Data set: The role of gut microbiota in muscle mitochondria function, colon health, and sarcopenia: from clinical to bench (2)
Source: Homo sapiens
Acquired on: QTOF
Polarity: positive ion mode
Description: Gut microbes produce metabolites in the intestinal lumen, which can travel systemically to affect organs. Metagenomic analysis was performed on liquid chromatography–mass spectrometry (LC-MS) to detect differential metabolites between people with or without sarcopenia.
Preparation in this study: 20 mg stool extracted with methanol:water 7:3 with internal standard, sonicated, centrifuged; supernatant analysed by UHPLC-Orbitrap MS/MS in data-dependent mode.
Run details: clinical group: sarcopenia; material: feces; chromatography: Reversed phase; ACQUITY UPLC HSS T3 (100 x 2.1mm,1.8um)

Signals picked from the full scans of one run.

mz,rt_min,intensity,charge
99.979,1.76,1.0e3,-
83.050,1.76,1.0e3,-
271.057,1.76,9.0e2,-
123.044,1.76,8.9e2,-
215.092,1.76,7.6e2,-
250.127,1.76,6.6e2,-
95.049,1.76,6.0e2,-
299.111,1.76,4.4e2,-
136.929,1.76,4.3e2,-
319.166,1.76,4.0e2,-
165.057,1.76,2.4e2,-
329.207,1.77,8.1e2,-
69.070,1.77,6.9e2,-
127.039,1.77,4.4e2,-
283.128,1.77,3.7e2,-
231.133,1.77,3.2e2,-
190.988,1.77,3.2e2,-
266.149,1.77,3.0e2,-
88.076,1.78,8.1e2,-
171.150,1.78,3.9e2,-
279.170,1.78,8.0e2,-
485.219,1.78,2.7e2,-
195.147,1.79,8.9e2,-
210.050,1.79,6.1e2,-
204.033,1.80,1.2e3,-
223.143,1.80,9.0e2,-
175.008,1.80,8.4e2,-
339.039,1.80,7.9e2,-
105.045,1.80,5.8e2,-
238.119,1.80,5.5e2,-
298.138,1.80,4.9e2,-
280.026,1.80,4.9e2,-
105.070,1.80,3.1e2,-
149.060,1.81,1.5e3,-
91.055,1.81,1.2e3,-
93.070,1.81,1.0e3,-
267.028,1.81,6.3e2,-
301.140,1.81,5.6e2,-
369.112,1.81,5.5e2,-
188.068,1.81,3.8e2,-
390.652,1.81,3.2e2,-
79.055,1.82,1.7e3,-
268.129,1.82,1.2e3,-
241.118,1.82,5.5e2,-
780.293,1.82,3.2e2,-
286.035,1.82,2.8e2,-
275.197,1.83,5.4e2,-
295.128,1.83,4.8e2,-
243.087,1.83,4.6e2,-
221.091,1.83,3.7e2,-
249.085,1.83,1.2e3,-
199.108,1.83,1.2e3,-
236.066,1.83,9.4e2,-
284.196,1.83,5.6e2,-
194.093,1.83,5.2e2,-
282.119,1.83,3.9e2,-
635.176,1.83,3.3e2,-
280.127,1.83,3.2e2,-
158.118,1.83,3.1e2,-
471.108,1.83,3.0e2,-
434.188,1.83,2.8e2,-
319.135,1.84,1.0e3,-
197.128,1.84,5.8e2,-
300.144,1.84,4.3e2,-
159.150,1.84,4.0e2,-
215.102,1.84,2.7e2,-
189.123,1.85,1.3e3,-
211.112,1.85,4.9e2,-
145.134,1.85,3.3e2,-
325.090,1.85,3.3e2,-
291.133,1.85,3.1e2,-
266.127,1.86,8.2e2,-
196.098,1.86,3.8e2,-
98.962,1.86,3.7e2,-
143.118,1.86,2.7e2,-
213.098,1.87,1.4e3,-
380.154,1.87,9.8e2,-
185.102,1.87,8.7e2,-
205.137,1.87,8.4e2,-
353.206,1.87,7.5e2,-
263.099,1.87,6.7e2,-
254.102,1.87,5.9e2,-
234.097,1.87,5.4e2,-
188.128,1.87,5.1e2,-
235.080,1.87,5.1e2,-
164.997,1.87,4.9e2,-
271.202,1.87,4.7e2,-
366.156,1.87,4.0e2,-
331.949,1.87,3.0e2,-
253.154,1.87,2.9e2,-
293.149,1.87,2.8e2,-
313.090,1.88,9.8e2,-
309.180,1.88,9.0e2,-
154.049,1.88,8.3e2,-
265.079,1.88,5.9e2,-
222.076,1.88,5.8e2,-
208.108,1.88,5.8e2,-
401.084,1.88,5.3e2,-
403.119,1.88,4.7e2,-
111.984,1.88,4.1e2,-
297.145,1.88,3.9e2,-
273.096,1.88,3.2e2,-
110.060,1.88,2.9e2,-
234.153,1.88,2.6e2,-
301.089,1.88,9.2e2,-
217.070,1.88,5.5e2,-
117.055,1.88,5.2e2,-
285.097,1.88,4.6e2,-
139.075,1.88,4.4e2,-
388.130,1.88,3.9e2,-
241.165,1.88,3.6e2,-
320.133,1.88,3.1e2,-
261.144,1.89,1.7e3,-
231.084,1.89,1.4e3,-
137.046,1.89,6.0e2,-
126.022,1.89,4.8e2,-
269.150,1.89,4.6e2,-
487.141,1.89,4.0e2,-
177.948,1.89,4.0e2,-
203.059,1.89,4.0e2,-
171.982,1.89,3.7e2,-
209.100,1.89,3.6e2,-
190.988,1.89,2.7e2,-
265.117,1.90,9.0e2,-
249.126,1.90,6.7e2,-
240.132,1.90,4.8e2,-
368.217,1.90,3.8e2,-
382.151,1.91,7.2e2,-
314.124,1.91,4.5e2,-
81.070,1.91,4.1e2,-
255.026,1.91,4.0e2,-
260.128,1.91,4.0e2,-
254.106,1.91,4.0e2,-
231.170,1.91,3.7e2,-
217.038,1.91,2.6e2,-
258.217,1.92,1.1e3,-
299.196,1.92,1.0e3,1
210.160,1.92,6.9e2,-
317.083,1.92,6.7e2,-
229.154,1.92,4.3e2,-
221.092,1.92,3.9e2,-
231.133,1.92,3.1e2,-
239.092,1.92,3.0e2,-
104.993,1.92,2.4e2,-
468.170,1.93,5.8e2,-
238.118,1.93,5.7e2,-
290.170,1.93,5.6e2,-
277.125,1.93,5.5e2,-
200.091,1.93,4.6e2,-
159.992,1.93,3.3e2,-
297.150,1.93,4.0e2,-
200.035,1.94,1.5e3,-
308.196,1.94,9.3e2,-
240.088,1.94,3.7e2,-
475.140,1.94,3.6e2,-
247.110,1.94,3.0e2,-
237.123,1.95,9.4e2,-
134.097,1.95,7.9e2,-
82.065,1.95,6.7e2,-
252.085,1.95,3.8e2,-
322.140,1.95,3.3e2,-
180.102,1.96,1.5e3,-
69.516,1.96,6.1e2,-
273.029,1.96,6.0e2,-
430.228,1.96,4.0e2,-
237.098,1.96,3.9e2,-
144.066,1.96,3.2e2,-
191.022,1.96,2.6e2,-
255.134,1.97,1.3e3,-
126.091,1.97,8.4e2,-
195.113,1.97,7.8e2,-
255.110,1.97,7.5e2,-
143.118,1.97,7.5e2,-
235.106,1.97,6.6e2,-
53.020,1.97,6.0e2,-
780.295,1.97,5.7e2,-
274.175,1.97,4.8e2,-
415.121,1.97,4.4e2,-
390.653,1.97,4.2e2,-
229.986,1.97,4.1e2,-
157.135,1.97,4.0e2,-
215.212,1.97,3.4e2,-
530.196,1.98,1.4e3,1
184.108,1.98,7.1e2,-
140.107,1.98,6.8e2,-
282.146,1.98,6.0e2,-
403.100,1.98,5.7e2,-
112.991,1.98,4.2e2,-
296.159,1.98,3.4e2,-
169.085,1.98,4.1e2,-
297.145,1.98,3.8e2,-
112.087,1.98,3.7e2,-
317.181,1.99,8.9e2,-
257.102,1.99,8.2e2,-
382.169,1.99,6.8e2,-
332.149,1.99,6.4e2,-
260.159,1.99,4.9e2,-
343.196,1.99,4.2e2,-
359.095,1.99,4.1e2,-
56.966,1.99,3.6e2,-
183.065,1.99,3.4e2,-
96.962,1.99,2.8e2,-
297.094,2.00,1.1e3,-
208.133,2.00,7.6e2,-
159.150,2.00,6.2e2,-
209.129,2.00,3.8e2,-
273.145,2.00,2.7e2,-
144.102,2.01,5.7e2,-
86.061,2.01,4.8e2,-
201.196,2.02,1.6e3,-
448.204,2.02,9.8e2,-
212.091,2.02,5.9e2,-
190.050,2.02,5.9e2,-
142.123,2.02,5.6e2,-
190.107,2.02,3.7e2,-
332.218,2.02,3.6e2,-
136.924,2.02,3.5e2,-
141.005,2.02,2.6e2,-
211.109,2.03,1.1e3,-
142.086,2.03,7.0e2,-
264.143,2.03,6.0e2,-
285.074,2.03,5.9e2,-
181.072,2.03,5.6e2,-
233.079,2.03,5.5e2,-
501.156,2.03,4.2e2,-
229.108,2.03,4.1e2,-
156.113,2.03,3.3e2,-
332.181,2.03,3.2e2,-
277.191,2.03,1.6e3,1
118.086,2.03,6.5e2,-
89.060,2.03,5.5e2,-
101.060,2.03,4.6e2,-
170.996,2.03,4.4e2,-
158.117,2.03,4.4e2,-
207.113,2.03,4.0e2,-
313.186,2.03,3.7e2,-
390.127,2.03,3.3e2,-
261.144,2.04,1.5e3,-
137.060,2.04,7.2e2,-
393.202,2.04,6.2e2,-
165.077,2.04,6.0e2,-
236.129,2.04,4.1e2,-
223.106,2.04,3.2e2,-
333.050,2.04,3.1e2,-
171.981,2.04,2.9e2,-
238.164,2.04,2.7e2,-
258.068,2.05,1.5e3,-
273.191,2.05,9.3e2,-
222.076,2.05,5.7e2,-
461.209,2.05,5.6e2,-
401.189,2.05,5.6e2,-
196.097,2.05,5.5e2,-
439.120,2.05,5.3e2,-
352.147,2.05,5.1e2,-
263.101,2.05,3.7e2,-
168.139,2.05,3.5e2,-
112.076,2.06,1.6e3,-
254.139,2.06,1.1e3,-
202.107,2.06,1.1e3,-
184.096,2.06,8.3e2,-
90.056,2.06,7.4e2,-
316.222,2.06,7.1e2,-
330.165,2.06,4.7e2,-
281.111,2.06,3.6e2,-
249.123,2.06,3.4e2,-
310.176,2.06,3.3e2,-
130.087,2.06,3.3e2,-
186.148,2.07,1.2e3,-
409.109,2.07,6.5e2,-
251.139,2.07,5.4e2,-
369.116,2.07,3.9e2,-
272.083,2.07,3.4e2,-
215.139,2.07,3.1e2,-
474.127,2.07,2.4e2,-
338.207,2.08,1.2e3,-
165.054,2.08,3.4e2,-
250.105,2.08,3.1e2,-
126.091,2.08,2.9e2,-
354.152,2.08,1.7e3,1
293.185,2.08,1.5e3,1
236.066,2.08,6.8e2,-
296.122,2.08,3.3e2,-
282.144,2.08,3.1e2,-
269.186,2.09,8.8e2,-
102.092,2.09,7.2e2,-
234.124,2.09,6.6e2,-
357.115,2.09,4.4e2,-
431.150,2.09,4.3e2,-
246.134,2.09,4.2e2,-
359.265,2.09,4.2e2,-
382.150,2.09,4.1e2,-
253.118,2.09,3.8e2,-
227.139,2.10,1.6e3,-
205.100,2.10,5.3e2,-
195.113,2.10,5.0e2,-
284.123,2.10,4.0e2,-
366.166,2.10,3.9e2,-
283.123,2.10,3.6e2,-
179.070,2.10,3.5e2,-
186.058,2.10,3.4e2,-
489.099,2.10,3.2e2,-
159.994,2.10,3.1e2,-
159.032,2.10,2.7e2,-
297.143,2.10,2.5e2,-
473.111,2.11,1.4e3,1
204.069,2.11,1.0e3,-
547.162,2.11,9.3e2,-
254.104,2.11,5.1e2,-
485.125,2.11,4.3e2,-
480.171,2.11,4.3e2,-
415.120,2.11,4.2e2,-
371.131,2.11,3.7e2,-
111.984,2.11,3.6e2,-
345.212,2.11,3.4e2,-
235.107,2.11,3.4e2,-
236.092,2.11,3.4e2,-
264.134,2.11,3.4e2,-
265.116,2.11,3.0e2,-
531.200,2.11,2.7e2,-
312.192,2.12,1.2e3,-
325.175,2.12,8.7e2,-
341.121,2.12,8.5e2,-
379.148,2.12,5.9e2,-
122.964,2.12,5.9e2,-
269.159,2.12,5.2e2,-
302.207,2.12,4.3e2,-
313.189,2.12,4.3e2,-
139.039,2.12,3.7e2,-
239.089,2.12,3.5e2,-
267.085,2.12,3.4e2,-
181.086,2.12,3.2e2,-
459.145,2.12,8.9e2,-
227.108,2.12,4.9e2,-
319.132,2.12,4.8e2,-
123.045,2.12,3.6e2,-
369.249,2.13,8.1e2,-
238.144,2.13,5.8e2,-
254.148,2.13,4.4e2,-
142.953,2.13,4.2e2,-
293.064,2.13,3.5e2,-
323.196,2.13,3.4e2,-
142.086,2.13,3.0e2,-
209.128,2.13,3.0e2,-
363.191,2.14,7.5e2,-
180.086,2.14,7.4e2,-
253.070,2.14,7.1e2,-
334.186,2.14,6.0e2,-
68.994,2.14,5.5e2,-
289.091,2.14,5.4e2,-
115.039,2.14,5.2e2,-
256.129,2.14,5.1e2,-
369.148,2.14,5.1e2,-
308.130,2.14,4.9e2,-
197.127,2.14,4.3e2,-
223.060,2.14,3.6e2,-
81.034,2.15,9.6e2,-
69.034,2.15,8.3e2,-
97.029,2.15,8.2e2,-
163.059,2.15,5.7e2,-
126.022,2.15,3.6e2,-
351.105,2.16,5.9e2,-
195.064,2.16,4.7e2,-
171.982,2.16,3.0e2,-
309.143,2.16,2.6e2,-
519.253,2.17,6.0e2,-
235.080,2.17,5.8e2,-
429.136,2.17,4.6e2,-
170.080,2.17,4.5e2,-
164.093,2.17,4.5e2,-
197.079,2.17,3.9e2,-
619.181,2.17,3.9e2,-
326.208,2.17,3.6e2,-
253.117,2.17,3.6e2,-
265.190,2.17,3.4e2,-
237.076,2.17,2.6e2,-
99.044,2.17,1.3e3,-
72.081,2.17,9.9e2,-
253.153,2.17,8.4e2,-
260.053,2.17,5.5e2,-
218.102,2.17,5.0e2,-
294.143,2.17,4.5e2,-
382.169,2.17,3.9e2,-
332.217,2.17,3.8e2,-
214.105,2.17,3.8e2,-
239.091,2.17,3.6e2,-
211.095,2.17,3.4e2,-
238.071,2.18,1.3e3,-
301.089,2.18,1.0e3,-
283.079,2.18,6.7e2,-
247.108,2.18,6.0e2,-
417.139,2.18,5.7e2,-
240.085,2.18,5.4e2,-
223.107,2.18,5.0e2,-
153.091,2.18,4.4e2,-
148.060,2.18,3.7e2,-
612.213,2.18,3.5e2,-
102.092,2.18,3.0e2,-
387.270,2.18,3.0e2,-
349.211,2.19,6.8e2,-
342.202,2.19,5.7e2,-
